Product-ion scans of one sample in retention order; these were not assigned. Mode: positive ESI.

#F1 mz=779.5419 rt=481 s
133.0846:3 177.1101:2 307.2622:39 308.2661:5 401.2658:100 402.2686:23 403.2708:3

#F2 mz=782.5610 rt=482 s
125.0206:2 133.0854:6 283.2619:6 307.2618:77 308.2652:16 309.2676:2 351.2870:2 401.2655:100 402.2685:31 403.2715:5 405.2960:8 782.5604:5

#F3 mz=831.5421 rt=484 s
89.0624:1 133.0848:2 177.1123:1 180.1027:1 269.2469:1 283.2613:3 284.2647:1 307.2615:6 308.2657:6 309.2753:4 310.2803:1 351.2872:1 353.3047:1 357.2753:1 405.2964:2 446.3353:1 447.3543:1 537.2869:1 810.5661:1 827.5935:1 828.5891:1 831.5427:100

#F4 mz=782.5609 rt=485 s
89.0598:3 95.0853:2 109.1002:2 133.0854:11 177.1118:4 289.2508:4 307.2623:100 308.2653:22 309.2731:5 351.2874:4 401.2646:23 402.2678:5 405.2946:8 439.3409:2 765.5348:3 780.4814:9 780.9820:6 782.5584:7

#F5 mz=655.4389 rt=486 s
89.0606:1 95.0872:1 109.1003:1 124.0807:1 133.0847:2 166.0889:1 177.1117:1 188.1036:1 269.2462:15 270.2503:3 283.2615:2 297.2779:1 307.2610:2 308.2646:2 309.2752:7 310.2809:2 319.1896:1 333.1814:1 375.1989:1 419.2294:1 437.2309:1 655.4383:100

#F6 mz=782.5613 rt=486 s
89.0607:4 95.0847:2 109.1003:4 133.0859:11 177.1112:5 289.2509:4 307.2621:100 308.2650:24 309.2767:14 310.2803:5 333.2773:4 351.2866:5 395.3132:2 401.2641:20 402.2697:5 405.2959:8 439.3412:2 765.5312:3 780.4836:47 780.9838:33 782.5558:9

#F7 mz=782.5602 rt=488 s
89.0591:4 95.0861:2 133.0854:12 165.1627:2 177.1116:4 289.2497:3 305.2489:2 307.2620:100 308.2645:20 309.2771:12 310.2829:5 351.2871:3 401.2645:19 402.2668:3 403.2802:29 404.2862:6 405.2967:16 406.2998:3 765.5330:3 780.4830:60 780.9855:44 782.5635:7

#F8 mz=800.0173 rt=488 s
89.0602:4 117.0901:3 133.0855:20 144.0762:5 166.0884:5 177.1118:9 188.1021:5 210.1149:3 221.1366:6 291.2671:2 309.2777:100 310.2811:20 311.2850:4 349.1861:4 353.3062:4 393.2095:4 403.2777:3 405.2948:5 419.2757:20 420.2795:5 443.2612:2 800.0116:2

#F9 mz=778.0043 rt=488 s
89.0602:3 97.0993:2 117.0920:2 133.0847:13 144.0772:3 166.0881:5 177.1109:11 188.1029:5 210.1154:3 221.1402:3 254.1412:2 265.1609:2 305.1619:2 307.2619:18 309.2780:100 310.2807:28 311.2830:4 335.2914:2 349.1836:3 353.3029:4 379.2842:2 393.2097:4 401.2654:3 403.2758:2 419.2741:5 420.2766:3 437.2324:2 775.5128:6 777.9968:2

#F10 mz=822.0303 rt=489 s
89.0606:4 133.0845:13 144.0769:7 155.0994:2 166.0875:8 177.1105:9 188.1023:7 199.1242:2 210.1143:2 221.1390:4 307.2609:7 309.2776:100 310.2818:24 335.2906:3 349.1788:3 353.3022:4 393.2095:4 437.2353:2 439.3139:2 819.5466:5 822.0241:3

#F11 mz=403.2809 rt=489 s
81.0702:3 94.0673:3 105.0691:2 107.0846:6 113.0929:3 121.1000:4 131.0813:2 133.1000:3 137.1301:2 147.1221:3 148.0725:3 161.0177:3 163.1514:4 171.0612:2 171.1470:3 173.1305:2 177.1640:4 194.1176:2 198.1239:4 208.1337:2 211.1330:2 223.1650:3 234.0229:2 261.0854:2 278.1628:2 281.1790:2 319.1922:6 320.1671:2 337.2040:7 343.1911:5 343.2548:4 344.2267:3 344.2723:3 401.2660:5 401.3373:3 403.2806:100

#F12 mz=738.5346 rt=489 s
89.0600:3 95.0850:3 133.0851:11 149.1306:2 151.1485:2 177.1099:4 223.1702:2 289.2511:3 307.2621:100 308.2652:26 309.2761:14 310.2821:3 333.2784:4 351.2893:4 379.2810:10 380.2825:3 721.5101:3 736.4578:48 736.9576:34 738.5338:4

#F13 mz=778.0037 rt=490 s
89.0585:5 133.0856:10 144.0766:6 166.0885:4 177.1111:9 188.1023:3 210.1162:2 221.1390:5 273.2560:2 307.2624:15 309.2774:100 310.2805:18 311.2836:4 335.2924:2 353.3058:4 393.2096:3 403.2836:4 419.2731:4 437.2325:2 775.5176:6

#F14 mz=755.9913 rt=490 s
89.0611:4 131.0717:3 133.0851:14 144.0760:6 166.0869:4 177.1118:9 188.1020:4 221.1374:3 265.2555:2 307.2548:2 309.2770:100 310.2798:28 311.2826:2 335.2935:3 353.3030:5 375.2840:2 376.2827:4 376.3174:4 377.2705:2 379.2798:14 393.2110:4 403.2802:64 404.2833:7 405.2970:2 595.3289:2 755.9930:2

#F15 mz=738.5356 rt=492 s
89.0600:5 95.0857:3 109.1004:4 131.0690:2 133.0852:12 159.1142:2 162.0218:3 165.0904:10 166.0928:2 175.1457:2 177.1121:3 178.1143:2 179.0479:13 180.1000:4 223.1649:2 233.0601:3 247.2393:3 289.2491:5 291.0633:3 307.2615:100 308.0898:27 308.2661:24 309.0953:4 309.2777:17 310.0837:3 310.2779:5 351.2865:4 379.2786:8 380.2810:3 403.2816:2 444.3207:2 721.5056:5 735.5123:2 736.4550:90 736.9579:60 738.5308:6

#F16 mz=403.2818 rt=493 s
85.0689:1 95.0862:1 97.0973:1 119.0836:1 121.1019:1 124.1158:1 125.0203:1 125.0621:1 137.0591:1 145.0327:1 146.0665:1 149.1285:2 159.1161:1 162.0941:1 171.0117:1 171.1366:23 172.1391:2 174.0748:1 177.0990:1 183.0749:1 185.1331:1 188.1097:1 202.1653:1 213.1569:1 240.8354:1 257.2128:1 282.1410:1 319.1928:4 343.2586:2 346.1028:1 354.2687:1 371.1197:1 385.2733:1 401.2634:1 401.3514:3 403.2806:100

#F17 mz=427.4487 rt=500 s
81.0891:3 95.1066:5 105.0928:3 107.1075:6 109.1240:5 111.1386:3 135.1085:4 137.1250:8 145.1303:4 147.1473:4 149.1276:13 151.1089:4 159.1480:4 163.1462:9 165.1257:100 166.1287:5 173.1343:4 175.1477:8 177.1284:12 177.1659:5 186.1398:3 187.1495:5 189.1300:9 189.1672:4 189.2045:4 191.1458:14 203.1502:9 203.1865:5 204.1570:3 205.1653:13 206.1659:3 217.1675:5 219.1854:9 231.1864:4 233.2041:3 425.3743:12

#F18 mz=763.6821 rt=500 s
124.1122:1 283.3221:6 284.3261:4 285.3308:2 403.3717:1 485.4648:1 760.7371:1 763.6822:100

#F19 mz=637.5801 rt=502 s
147.1799:7 189.2438:2 239.1488:5 295.2345:3 337.1684:27 338.1711:5 393.2554:35 394.2601:6 469.3172:8 525.4059:39 526.4085:8 581.4933:100 582.4952:27 583.4990:7 637.5790:32

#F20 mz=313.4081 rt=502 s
77.0718:14 79.0883:16 81.1054:30 91.0936:43 93.1107:22 95.1263:67 96.1316:15 97.1099:14 105.1153:24 106.1199:14 107.1292:55 109.1483:100 110.1498:21 113.1438:12 119.1359:37 121.1183:14 121.1523:25 125.1524:13 133.1560:52 141.1884:100 142.1868:12 147.1773:34 149.1955:21 172.1688:14 175.2234:15 179.2217:13 181.2335:21 193.2382:16 194.2457:15 205.0905:12 231.2211:13 251.1950:13 253.2540:13 256.1796:15 280.8029:16 311.3893:14

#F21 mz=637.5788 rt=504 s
147.1793:6 239.1493:6 261.1038:2 283.2296:2 295.2349:3 335.4005:2 337.1675:32 338.1711:5 393.2545:33 394.2594:4 469.3205:8 470.3258:2 525.4047:37 526.4077:7 581.4916:100 582.4957:28 583.4985:6 634.7156:3 637.5790:34

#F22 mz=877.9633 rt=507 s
89.0989:1 133.1432:1 134.1489:1 177.1885:1 874.0024:2 875.0104:1 876.4203:1 877.9637:100

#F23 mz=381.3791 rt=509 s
95.0667:19 95.1049:11 113.0822:28 121.1280:15 125.1204:11 126.0808:13 135.1494:15 145.0043:14 145.0618:11 159.1531:11 161.1005:15 163.0642:12 183.1120:13 183.1442:12 192.1561:11 203.0809:12 204.2244:11 219.1844:14 227.1576:11 227.9601:12 233.1186:23 240.1648:12 248.2098:15 268.1606:11 270.2812:11 271.2332:11 295.2551:21 296.2556:12 309.3432:11 315.2003:13 325.2118:11 331.2866:12 332.3029:12 379.3333:11 379.3716:17 381.3803:100

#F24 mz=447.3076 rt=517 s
93.0675:4 111.0432:4 117.0640:4 119.0903:6 137.0930:4 143.0836:4 149.0982:20 149.1349:5 150.1027:5 151.0791:4 155.0735:8 160.0960:4 161.1366:4 163.1440:5 165.0931:12 173.0787:4 173.1374:5 191.1605:4 192.1109:4 201.1686:4 202.0866:5 208.1082:5 217.1260:5 233.1512:7 285.9727:4 318.1324:5 334.3073:6 345.2348:4 349.2725:5 362.1365:4 387.2839:12 388.2901:6 427.7152:4 445.2754:6 445.6741:4 447.3077:100

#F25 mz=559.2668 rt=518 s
81.0023:4 102.0910:4 120.9656:4 127.0422:5 133.0658:4 133.0936:4 137.0791:3 144.0775:5 144.1008:4 159.0337:4 168.0662:4 175.1136:4 177.1115:6 187.0573:9 225.1105:4 232.1104:4 233.1603:4 277.1328:4 311.2896:7 335.2278:6 337.2291:4 363.2804:5 372.1151:3 447.2410:4 486.2419:5 500.1351:10 515.2759:13 516.2806:6 539.3774:4 541.2563:9 542.2546:5 557.2423:8 557.3055:11 557.3867:9 557.6342:13 559.2673:100

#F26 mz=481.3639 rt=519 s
89.0589:2 96.0795:2 102.0728:2 107.0839:2 109.1033:2 111.0766:2 119.0837:3 129.0803:2 134.1088:2 137.0554:3 153.0737:2 154.0613:2 163.0473:2 165.0906:2 166.0899:2 172.0982:3 177.0913:2 189.1201:2 202.0157:2 205.1583:2 209.1388:2 218.1024:2 276.2662:2 301.1218:2 302.2890:2 338.1969:2 339.2135:3 401.3394:2 435.2702:2 450.3402:2 451.3195:3 462.3332:2 478.3615:2 479.1940:2 479.3535:4 481.3639:100

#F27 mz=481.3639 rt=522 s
89.0607:3 105.0711:3 113.0717:2 124.0814:3 134.0880:3 137.0951:5 147.0798:3 149.0684:3 149.1364:3 153.0766:3 165.0888:9 166.0902:6 174.1116:3 178.0926:2 186.0647:4 203.0693:2 206.0794:3 207.1739:3 227.1024:4 236.0130:3 239.1108:3 247.2424:2 259.1028:3 272.1411:3 297.2222:3 319.2584:7 350.2836:3 358.1635:3 397.3107:2 398.3139:3 402.2038:3 403.1214:3 416.3526:3 465.3600:3 479.3477:8 481.3633:100

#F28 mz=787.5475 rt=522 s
109.1012:1 121.1029:1 122.0612:2 133.0849:2 134.0895:2 144.0934:2 180.1066:1 182.0542:2 213.1105:2 309.2789:12 310.2787:6 349.2688:3 357.2722:2 358.2825:2 395.2557:5 397.2707:4 406.3271:3 407.3313:1 415.2779:3 454.3429:3 455.3450:2 461.2777:1 481.3560:2 483.2321:2 502.2603:1 504.3191:2 525.5054:2 664.4715:2 714.9246:2 730.5415:1 731.5449:1 771.5562:3 784.5160:3 784.5649:2 785.4970:2 787.5473:100

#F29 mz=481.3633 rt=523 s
102.0686:5 108.0922:4 111.0807:5 122.0633:4 133.0841:7 134.0834:4 145.1046:6 155.0795:5 161.0933:4 161.1337:5 165.0932:11 167.1008:4 177.1111:7 187.0752:4 207.1280:5 212.0843:4 221.1408:5 225.0951:4 227.1939:4 243.1226:6 254.1008:4 261.1591:5 271.1809:4 299.2408:5 319.2621:11 329.2408:4 338.2258:4 348.2957:4 349.2685:6 379.2680:7 433.2208:4 443.3176:5 462.4054:4 464.3915:5 479.3503:16 481.3632:100

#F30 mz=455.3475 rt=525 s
87.0479:14 107.0847:15 109.0991:11 114.0548:18 123.0450:12 123.1180:11 138.0909:11 141.0242:12 149.1000:11 149.1291:11 151.1485:15 161.0328:12 169.0622:11 172.0476:28 173.1031:11 176.0820:13 176.1031:12 184.0986:12 185.1332:11 189.1692:12 213.1019:11 216.1300:16 250.1141:11 267.2147:12 284.1127:19 290.1664:12 305.2840:22 309.7310:11 311.2058:11 328.9488:16 335.1653:16 350.3023:11 394.3088:12 394.7313:12 453.2915:17 455.3432:100

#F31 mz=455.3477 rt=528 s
85.0653:24 86.0694:24 107.0893:21 109.1005:25 123.0869:23 133.0909:28 134.9729:24 135.1191:48 144.0744:35 166.0925:23 172.0537:26 172.0950:43 184.8872:24 185.1252:21 186.0623:26 193.1134:26 196.0697:22 230.0739:23 233.1539:27 256.1492:26 270.1052:21 275.7047:28 291.1902:22 293.1611:29 305.2885:23 314.2082:31 325.0771:23 336.1854:21 349.9602:22 362.2009:30 365.1732:22 373.1997:35 426.2522:23 453.2272:27 453.3294:26 455.3457:100

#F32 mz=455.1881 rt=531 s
99.0802:3 109.1033:3 121.0967:3 123.0841:3 128.1071:4 130.0829:3 133.0883:3 136.1170:3 137.0510:3 137.1022:4 138.0933:3 151.1071:3 172.0472:3 172.0957:7 174.9955:4 175.1126:3 185.1225:3 191.1761:3 195.0677:3 229.0377:3 229.1972:3 250.0451:3 253.0721:3 278.9326:3 300.0912:3 305.2950:3 331.2116:3 338.1494:3 340.3244:3 341.3153:3 354.3364:3 355.2538:3 370.2895:3 415.3150:3 452.2619:3 455.1878:100

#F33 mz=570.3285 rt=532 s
89.0605:27 107.0510:19 117.0897:26 133.0854:48 144.0753:78 148.0822:20 162.9382:19 164.9226:28 166.0867:100 177.1125:58 191.0003:18 219.1400:18 221.1379:33 222.1413:23 232.1325:20 311.2929:24 322.8800:18 331.1630:19 360.3229:20 419.2268:38 471.2383:30 537.7943:20 568.2977:26

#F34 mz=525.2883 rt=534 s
87.0664:4 89.0596:6 101.0580:3 102.0707:4 111.1173:4 124.0811:3 130.0851:3 133.0866:9 139.0728:3 144.0793:6 166.0934:8 167.0777:3 177.1108:7 188.0989:10 221.1389:5 254.1073:4 327.2420:3 455.2812:3 463.2454:3 463.3405:3 505.0446:3 507.2809:4 523.3548:4 525.2860:100

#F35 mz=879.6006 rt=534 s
89.0607:1 140.1473:2 171.0038:1 175.0940:1 178.1124:1 264.1782:1 277.2118:1 285.0819:1 310.2781:2 311.2930:11 312.2965:10 313.2990:3 349.2120:1 356.3183:1 378.8964:1 381.0976:1 387.0352:2 423.3017:1 425.1649:1 437.1588:1 445.8075:1 488.2760:2 503.3167:1 562.6667:1 673.9290:2 823.7293:2 849.3566:1 858.6211:1 875.5591:3 875.6360:1 876.4664:1 876.5758:4 876.9879:2 877.4919:2 877.5796:3 879.5995:100

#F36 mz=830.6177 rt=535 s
89.0590:5 133.0842:13 177.1138:5 309.2762:9 310.2803:5 311.2928:100 312.2964:20 313.2943:2 355.3160:3 357.2808:2 443.3624:3 813.5936:5 814.5933:2 830.6142:8

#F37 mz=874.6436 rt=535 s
87.0452:2 89.0601:2 124.0747:2 131.0742:2 133.0878:7 175.0997:3 177.1101:7 178.1085:2 193.0939:2 221.1369:3 228.1928:2 246.1601:2 265.1581:2 266.1659:2 309.2776:8 311.2934:100 312.2966:27 313.2999:5 315.1786:2 355.3148:4 857.6074:3 871.5595:2 874.6425:11

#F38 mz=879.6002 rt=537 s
81.0703:2 115.0753:2 122.1008:2 133.0850:2 135.0914:2 177.1098:2 200.2057:2 266.2180:2 286.1640:2 287.1402:2 301.1425:2 311.2914:5 312.2972:4 313.2923:4 314.2893:2 444.1388:2 473.2763:2 479.3407:2 487.3316:2 491.3467:2 493.8177:2 595.3203:2 640.1413:2 702.3666:2 702.6248:2 739.8026:2 803.4916:2 803.5649:2 858.6229:2 875.5506:2 876.4855:4 876.5644:2 876.6353:2 876.9775:2 877.5812:6 879.5997:100

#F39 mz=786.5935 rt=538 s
133.0852:5 177.1109:4 221.1335:2 309.2785:3 311.2939:100 312.2972:25 313.2982:5 355.3173:3 399.3430:2 769.5665:2 786.5933:7

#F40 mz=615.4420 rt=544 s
83.0476:2 87.0441:3 107.0501:3 112.0761:3 117.0939:3 138.0885:2 147.0701:3 157.1038:2 161.1352:2 180.1022:3 188.0983:2 202.0796:3 210.1177:2 221.1408:2 224.0613:2 232.1232:2 236.1076:2 246.1900:2 289.2797:2 291.2295:5 293.1865:2 329.2426:8 330.2479:4 333.2030:2 335.2168:3 389.1619:2 398.3912:2 453.3233:3 489.3291:2 516.2755:3 583.8716:3 612.6847:2 613.3384:35 613.4263:2 613.5706:3 615.4415:100

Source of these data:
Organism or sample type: Homo sapiens
Acquired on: maXis (Bruker Daltonics maXis series)
Preparation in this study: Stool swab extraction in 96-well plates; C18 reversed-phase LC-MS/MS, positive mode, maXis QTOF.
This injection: material: human stool; dose: dilution factor 2
Data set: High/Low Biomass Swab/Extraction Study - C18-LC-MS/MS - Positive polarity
